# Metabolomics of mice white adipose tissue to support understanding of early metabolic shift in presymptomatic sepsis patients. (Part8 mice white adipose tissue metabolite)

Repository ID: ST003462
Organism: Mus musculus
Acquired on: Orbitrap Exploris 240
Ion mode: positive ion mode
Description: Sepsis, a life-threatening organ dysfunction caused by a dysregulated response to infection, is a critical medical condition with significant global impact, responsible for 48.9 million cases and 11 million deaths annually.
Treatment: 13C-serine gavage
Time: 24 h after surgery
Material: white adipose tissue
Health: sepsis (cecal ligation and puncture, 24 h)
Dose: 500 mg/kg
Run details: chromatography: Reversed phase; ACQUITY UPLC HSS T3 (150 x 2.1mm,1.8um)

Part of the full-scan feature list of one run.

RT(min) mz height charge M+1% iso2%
7.15 128.107 1.6e5 - - -
7.16 229.227 8.6e5 - - -
7.16 552.843 6.7e5 2 58 -
7.16 169.122 5.9e5 - - -
7.16 555.354 5.4e5 2 61 -
7.16 807.453 5.4e5 - - -
7.16 807.203 4.9e5 2 75 -
7.16 794.696 4.8e5 2 52 -
7.16 771.766 4.3e5 3 131 -
7.16 241.141 3.4e5 - - -
7.16 581.025 3.1e5 - - -
7.16 373.090 2.9e5 - - -
7.16 819.866 2.8e5 - - -
7.16 366.176 2.5e5 - - -
7.16 794.446 2.2e5 2 144 -
7.17 107.085 1.2e6 - - -
7.17 374.229 1.1e6 - - -
7.17 321.131 8.0e5 - - -
7.17 396.211 7.5e5 - - -
7.17 577.367 6.5e5 - - -
7.17 819.264 6.4e5 - - -
7.17 168.138 5.3e5 - - -
7.17 819.466 5.1e5 - - -
7.17 757.129 4.6e5 - - -
7.17 819.666 4.4e5 - - -
7.17 81.070 4.4e5 - - -
7.17 682.725 3.3e5 - - -
7.17 756.629 3.0e5 - - -
7.17 186.149 2.9e5 - - -
7.17 137.096 2.3e5 - - -
7.17 839.869 2.2e5 - - -
7.17 195.099 1.9e5 - - -
7.17 877.011 1.7e5 - - -
7.18 378.239 1.5e6 - - -
7.18 151.112 1.3e6 1 11 -
7.18 223.130 9.7e5 - - -
7.18 544.313 9.4e5 1 32 -
7.18 400.221 5.1e5 - - -
7.18 599.381 4.7e5 - - -
7.18 149.023 4.4e5 - - -
7.18 113.096 3.0e5 - - -
7.18 163.075 2.3e5 - - -
7.18 191.104 2.2e5 - - -
7.18 346.234 1.9e5 - - -
7.19 685.165 5.9e5 - - -
7.19 685.418 2.8e5 - - -
7.19 686.373 2.2e5 - - -
7.20 842.971 1.1e6 2 68 -
7.20 843.221 1.1e6 - - -
7.20 392.255 1.1e6 - - -
7.20 344.255 7.0e5 - - -
7.20 417.250 6.4e5 - - -
7.20 330.239 5.8e5 - - -
7.20 843.723 5.2e5 - - -
7.20 842.719 5.1e5 - - -
7.20 726.097 4.1e5 3 120 -
7.20 414.237 4.0e5 - - -
7.20 646.130 3.9e5 - - -
7.20 803.375 3.6e5 - - -
7.20 621.394 3.4e5 - - -
7.20 352.221 2.7e5 - - -
7.20 774.441 2.1e5 - - -
7.20 801.450 2.0e5 - - -
7.20 774.693 1.9e5 - - -
7.20 179.064 1.6e5 - - -
7.21 730.080 3.5e5 3 149 -
7.21 583.351 3.4e5 - - -
7.21 207.159 3.0e5 - - -
7.21 646.378 2.5e5 - - -
7.21 803.283 2.2e5 - - -
7.21 175.133 1.9e5 - - -
7.22 315.168 7.8e5 - - -
7.22 273.167 5.3e5 - - -
7.22 775.778 4.4e5 3 137 -
7.22 824.960 4.1e5 2 145 -
7.22 117.091 3.9e5 - - -
7.22 756.428 3.3e5 - - -
7.22 809.444 2.4e5 - - -
7.22 736.596 1.9e5 - - -
7.22 736.679 1.9e5 - - -
7.22 759.450 1.8e5 - - -
7.22 207.099 1.8e5 - - -
7.22 215.128 1.8e5 - - -
7.23 825.211 5.6e5 2 71 -
7.23 809.110 4.3e5 - - -
7.23 637.429 4.1e5 - - -
7.23 759.703 3.6e5 2 51 -
7.23 101.060 3.6e5 - - -
7.23 749.935 2.1e5 - - -
7.23 235.154 1.8e5 - - -
7.25 155.047 1.5e6 - - -
7.25 103.039 1.1e6 - - -
7.25 177.112 1.1e6 - - -
7.25 332.197 9.7e5 - - -
7.25 199.094 9.4e5 - - -
7.25 127.015 5.9e5 - - -
7.25 832.489 5.2e5 - - -
7.25 121.050 4.5e5 - - -
7.26 405.192 4.0e5 - - -
7.26 356.254 3.2e5 - - -
